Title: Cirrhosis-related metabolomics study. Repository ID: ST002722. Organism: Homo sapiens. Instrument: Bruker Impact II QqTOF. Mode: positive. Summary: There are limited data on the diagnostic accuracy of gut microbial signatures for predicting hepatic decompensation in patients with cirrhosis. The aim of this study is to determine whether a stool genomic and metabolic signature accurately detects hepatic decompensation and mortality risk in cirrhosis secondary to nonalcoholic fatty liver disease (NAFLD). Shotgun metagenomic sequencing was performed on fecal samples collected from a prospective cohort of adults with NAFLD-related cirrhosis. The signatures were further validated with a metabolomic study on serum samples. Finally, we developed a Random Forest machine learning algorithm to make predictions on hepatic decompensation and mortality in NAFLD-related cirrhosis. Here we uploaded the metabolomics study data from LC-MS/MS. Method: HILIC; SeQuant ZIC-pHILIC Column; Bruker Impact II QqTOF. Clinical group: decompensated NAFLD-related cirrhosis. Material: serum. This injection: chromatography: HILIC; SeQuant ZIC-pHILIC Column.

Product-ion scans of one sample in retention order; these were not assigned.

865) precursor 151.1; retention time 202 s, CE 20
89.1 [100.0]
123.1 [57.4]

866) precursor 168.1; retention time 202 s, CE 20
89.1 [100.0]
151.1 [26.5]
95.1 [12.5]
123.1 [9.8]
133.1 [8.5]
79.1 [6.7]
81.1 [5.9]
107.1 [4.9]
67.1 [4.9]
90.1 [4.7]
125.1 [4.4]
97.1 [4.0]

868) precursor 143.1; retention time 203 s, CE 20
126.1 [100.0]
98.1 [67.7]
70.1 [24.8]

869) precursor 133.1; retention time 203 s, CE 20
86.1 [100.0]

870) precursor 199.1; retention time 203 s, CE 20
93.1 [100.0]

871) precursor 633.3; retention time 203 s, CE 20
633.3 [100.0]
299.1 [22.6]
89.1 [17.6]
133.1 [12.7]

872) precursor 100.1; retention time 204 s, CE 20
100.1 [100.0]

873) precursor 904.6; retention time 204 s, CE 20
627.5 [100.0]
628.5 [42.2]
629.6 [32.4]
887.6 [15.8]
630.6 [13.7]
625.5 [9.9]
888.6 [8.1]
904.6 [6.9]
889.6 [6.6]
89.1 [5.2]
133.1 [4.5]
626.5 [4.1]

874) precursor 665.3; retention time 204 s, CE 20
89.1 [100.0]
665.3 [89.0]
315.1 [76.3]
133.1 [60.0]
103.1 [52.3]
443.2 [35.2]
587.2 [34.5]
461.2 [34.3]
147.1 [32.9]
333.1 [27.6]
529.2 [26.9]

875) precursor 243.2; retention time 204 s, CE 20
123.1 [100.0]
95.1 [47.0]
151.1 [42.2]
81.1 [23.1]
169.1 [17.1]
79.1 [16.1]
187.1 [15.8]
227.1 [13.1]
113.1 [12.8]
105.1 [11.3]
93.1 [10.9]
159.1 [10.6]
124.1 [10.5]

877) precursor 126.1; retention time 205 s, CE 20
98.1 [100.0]
126.1 [95.2]
70.1 [29.7]
69.0 [24.8]
97.1 [10.1]

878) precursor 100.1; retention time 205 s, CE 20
100.1 [100.0]

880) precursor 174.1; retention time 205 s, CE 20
100.1 [100.0]

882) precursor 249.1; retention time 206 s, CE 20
177.1 [100.0]
152.1 [58.2]
195.1 [43.2]
213.1 [36.0]
149.1 [33.9]
232.0 [31.7]
131.1 [26.1]
107.1 [25.1]
159.1 [23.4]
110.1 [22.7]
117.1 [19.1]
95.1 [16.8]
137.1 [15.6]
109.1 [14.6]
81.1 [13.6]
155.1 [12.6]
101.1 [11.8]
196.1 [11.7]
93.1 [10.7]
135.1 [10.3]

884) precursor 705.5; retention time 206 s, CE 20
89.1 [100.0]
133.1 [81.3]
103.1 [74.6]
177.1 [51.0]
101.1 [37.4]
147.1 [30.0]
87.0 [26.8]
315.1 [24.1]
191.1 [23.5]

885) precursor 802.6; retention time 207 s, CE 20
89.1 [100.0]
133.1 [54.5]
147.1 [47.5]
103.1 [34.2]
191.1 [31.9]
159.1 [21.4]
87.1 [21.3]
115.1 [21.1]
101.1 [21.0]
177.1 [20.9]
235.2 [20.6]

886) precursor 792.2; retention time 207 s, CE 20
89.1 [100.0]
133.1 [79.0]
103.1 [49.0]
147.1 [48.8]
191.1 [44.8]
101.1 [37.1]
177.1 [33.1]
87.0 [27.0]
159.1 [27.0]

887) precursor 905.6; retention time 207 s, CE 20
627.5 [100.0]
628.5 [40.8]
629.6 [30.7]
887.6 [11.6]
630.6 [9.5]
888.6 [7.0]
626.5 [6.1]
625.5 [6.0]
889.6 [5.1]
89.1 [4.6]
631.6 [4.1]

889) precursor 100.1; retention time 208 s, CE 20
100.1 [100.0]
82.1 [9.1]

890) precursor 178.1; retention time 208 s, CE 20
100.1 [100.0]
114.1 [42.2]
118.1 [11.4]

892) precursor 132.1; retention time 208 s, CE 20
86.1 [100.0]

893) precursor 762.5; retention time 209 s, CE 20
89.1 [100.0]
133.1 [71.6]
103.1 [61.8]
147.1 [55.8]
191.1 [32.8]
177.1 [26.5]
161.1 [22.5]
159.1 [17.0]

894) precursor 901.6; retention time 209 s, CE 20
627.5 [100.0]
628.5 [32.9]
629.6 [16.7]
887.6 [12.1]
625.5 [10.6]
888.6 [8.2]
89.1 [6.4]
626.5 [5.5]
103.1 [4.6]

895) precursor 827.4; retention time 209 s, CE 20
549.5 [100.0]
89.1 [70.2]
133.1 [38.0]
550.5 [36.8]
191.1 [30.3]
103.1 [28.8]
147.1 [25.5]
101.1 [20.7]
551.5 [18.2]
177.1 [17.6]
87.1 [16.4]

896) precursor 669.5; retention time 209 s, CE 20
89.1 [100.0]
133.1 [67.4]
103.1 [44.9]
147.1 [36.2]

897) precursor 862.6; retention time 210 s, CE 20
89.1 [100.0]
603.5 [87.5]
133.1 [83.3]
604.5 [49.5]
147.1 [46.7]
601.5 [44.9]
103.1 [43.9]
633.3 [40.7]
87.1 [36.2]
177.1 [34.3]
191.1 [34.0]
599.5 [33.5]
101.1 [32.6]
605.6 [32.3]

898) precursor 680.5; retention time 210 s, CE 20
663.5 [100.0]
89.1 [74.1]
133.1 [61.6]
664.5 [47.9]
103.1 [38.6]
147.1 [31.9]
191.1 [29.0]

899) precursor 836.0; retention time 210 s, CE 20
89.1 [100.0]
575.5 [76.0]
133.1 [60.2]
103.1 [58.7]
577.5 [58.0]
147.1 [44.7]
576.5 [33.1]
131.1 [25.6]
159.1 [24.7]
191.1 [23.9]

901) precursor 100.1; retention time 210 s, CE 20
100.1 [100.0]
82.1 [7.5]
72.1 [4.8]

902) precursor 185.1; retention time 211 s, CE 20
126.1 [100.0]
98.1 [41.8]
125.1 [12.3]
143.1 [11.0]
100.1 [8.6]
185.1 [8.0]
127.1 [7.8]
70.1 [5.0]

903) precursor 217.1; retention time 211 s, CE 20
123.1 [100.0]

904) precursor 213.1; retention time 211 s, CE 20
177.1 [100.0]

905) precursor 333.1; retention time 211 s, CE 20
333.2 [100.0]
216.1 [17.0]
174.1 [16.9]
315.1 [15.4]
190.1 [14.0]
100.1 [12.3]
138.1 [11.1]
191.1 [11.0]
243.1 [10.7]
231.1 [10.0]

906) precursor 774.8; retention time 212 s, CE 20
89.1 [100.0]
133.1 [72.6]
103.1 [40.8]
147.1 [37.9]
87.0 [28.9]
177.1 [25.4]
159.1 [24.0]
191.1 [24.0]
101.1 [17.9]

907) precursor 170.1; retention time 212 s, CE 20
89.1 [100.0]
79.1 [40.4]
95.1 [39.3]
107.1 [32.8]
153.1 [32.5]
81.1 [30.8]
67.1 [30.5]
151.1 [20.9]

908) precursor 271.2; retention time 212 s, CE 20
100.1 [100.0]
130.1 [47.2]
123.1 [20.3]
84.0 [13.9]
95.1 [10.2]

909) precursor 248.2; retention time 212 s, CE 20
177.1 [100.0]
152.1 [82.3]
213.1 [63.6]
195.1 [57.8]
232.0 [44.4]
131.1 [34.0]
110.1 [33.0]
149.1 [32.2]
137.1 [30.0]
95.1 [23.3]
81.1 [21.1]
117.1 [20.9]
178.1 [18.5]
159.1 [18.4]
155.1 [17.8]
107.1 [17.7]
109.1 [15.7]
121.1 [11.8]
79.1 [11.7]
93.1 [11.5]

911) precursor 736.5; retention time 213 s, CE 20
89.1 [100.0]
133.1 [71.3]
147.1 [47.6]
103.1 [47.5]
191.1 [21.8]
159.1 [21.3]
205.1 [21.1]
161.1 [20.1]
87.0 [19.2]
87.1 [17.6]

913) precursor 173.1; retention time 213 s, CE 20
100.1 [100.0]
109.1 [21.8]
137.1 [13.2]
93.1 [12.8]
67.1 [11.9]
113.1 [11.7]

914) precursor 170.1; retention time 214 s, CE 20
89.1 [100.0]
79.1 [43.0]
81.1 [39.3]
95.1 [38.0]
67.1 [36.7]
93.1 [32.7]
153.1 [30.0]
97.1 [24.8]

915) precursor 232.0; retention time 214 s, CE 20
152.1 [100.0]
110.1 [94.0]
199.1 [82.6]
135.1 [79.3]
93.1 [73.5]
181.1 [48.9]
177.1 [46.0]
163.1 [38.4]
117.1 [38.1]
153.1 [35.9]
107.1 [35.9]
130.1 [22.9]
81.1 [22.8]
130.1 [22.7]
131.1 [22.4]
91.1 [22.0]

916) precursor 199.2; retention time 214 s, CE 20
100.1 [100.0]
101.1 [6.5]

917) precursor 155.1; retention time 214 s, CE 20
109.1 [100.0]
100.1 [76.6]
111.0 [72.8]
128.1 [69.7]
83.1 [39.4]
81.1 [38.6]
79.0 [33.4]
109.1 [30.1]
82.1 [29.1]

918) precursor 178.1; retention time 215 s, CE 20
114.1 [100.0]
100.1 [78.9]
108.1 [9.0]
101.1 [8.6]
118.1 [8.6]
115.1 [8.4]
90.0 [7.3]
71.1 [6.9]

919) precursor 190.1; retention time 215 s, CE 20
137.1 [100.0]
155.1 [78.4]
109.1 [75.3]
81.1 [64.5]
173.1 [46.9]
111.0 [45.1]
127.1 [24.4]
67.1 [19.6]
87.0 [16.4]
130.1 [16.3]
97.1 [13.2]

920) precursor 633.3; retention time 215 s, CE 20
633.3 [100.0]
89.1 [16.9]
299.1 [14.7]
631.3 [8.8]
147.1 [8.4]

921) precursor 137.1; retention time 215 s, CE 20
79.0 [100.0]

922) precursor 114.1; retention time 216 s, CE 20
70.1 [100.0]
114.1 [50.5]

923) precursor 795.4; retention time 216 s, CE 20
89.1 [100.0]
133.1 [42.1]
103.1 [40.4]
147.1 [34.2]
191.1 [28.6]
87.0 [18.2]
161.1 [17.8]
177.1 [17.7]
145.1 [17.2]
205.1 [17.2]
99.1 [16.1]
333.2 [15.9]

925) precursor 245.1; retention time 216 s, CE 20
123.1 [100.0]
95.1 [53.4]
177.1 [49.7]
151.1 [31.5]
195.1 [29.5]
81.1 [23.6]
213.1 [23.0]
79.1 [17.5]
105.1 [16.0]
113.1 [14.6]
131.1 [14.5]
169.1 [14.4]
159.1 [13.5]
95.1 [13.1]
227.1 [12.8]
159.1 [11.4]
149.1 [11.3]
187.1 [10.7]
107.1 [10.4]
141.1 [10.0]
124.1 [9.6]
141.1 [9.6]

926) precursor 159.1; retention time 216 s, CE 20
100.1 [100.0]
101.1 [7.3]

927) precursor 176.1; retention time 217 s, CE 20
100.1 [100.0]
114.1 [71.4]
71.1 [17.7]
113.1 [14.7]
118.1 [13.0]
141.1 [7.8]

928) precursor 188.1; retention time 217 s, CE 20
137.1 [100.0]
109.1 [76.1]
155.1 [65.3]
127.1 [52.9]
81.1 [52.1]
173.1 [34.0]
111.0 [32.7]
127.1 [31.4]
123.1 [22.8]
99.1 [21.8]
85.0 [18.0]
126.1 [17.7]
86.1 [17.1]
100.1 [16.7]
130.1 [16.1]
67.1 [15.9]
79.1 [14.1]
128.1 [13.4]
95.1 [13.3]
107.1 [13.3]
170.1 [13.1]
145.1 [12.9]

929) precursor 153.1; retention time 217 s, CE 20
109.1 [100.0]
81.1 [73.7]
111.0 [73.3]
128.1 [65.8]
110.1 [56.2]
109.1 [41.3]

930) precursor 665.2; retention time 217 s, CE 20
665.3 [100.0]
89.1 [62.5]
315.1 [51.4]
133.1 [39.6]
529.2 [33.7]
461.2 [32.9]
316.1 [30.0]
443.2 [29.0]
103.1 [28.5]
147.1 [22.0]
647.2 [21.4]
587.2 [18.8]
629.2 [18.5]

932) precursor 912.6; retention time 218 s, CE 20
665.3 [100.0]
133.1 [72.1]
89.1 [70.3]

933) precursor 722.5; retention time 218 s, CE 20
89.1 [100.0]
133.1 [69.0]
103.1 [45.5]
147.1 [37.0]
191.1 [32.1]
101.1 [24.0]
87.1 [21.9]
177.1 [20.5]
101.1 [17.0]
87.0 [16.0]

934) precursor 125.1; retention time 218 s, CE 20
98.1 [100.0]
125.1 [41.0]

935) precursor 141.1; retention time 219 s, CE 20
95.1 [100.0]
67.1 [87.1]

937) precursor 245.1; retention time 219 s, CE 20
123.1 [100.0]
177.1 [37.2]
151.1 [35.8]
95.1 [34.7]
213.1 [23.1]
195.1 [20.0]
169.1 [19.2]
141.1 [16.3]
227.1 [16.1]
81.1 [15.2]
187.1 [14.9]
79.1 [13.1]
141.1 [12.9]
113.1 [12.9]
105.1 [11.6]
159.1 [11.4]
149.1 [11.1]
124.1 [9.4]
159.1 [9.2]
107.1 [8.8]
117.1 [7.9]
131.1 [7.6]
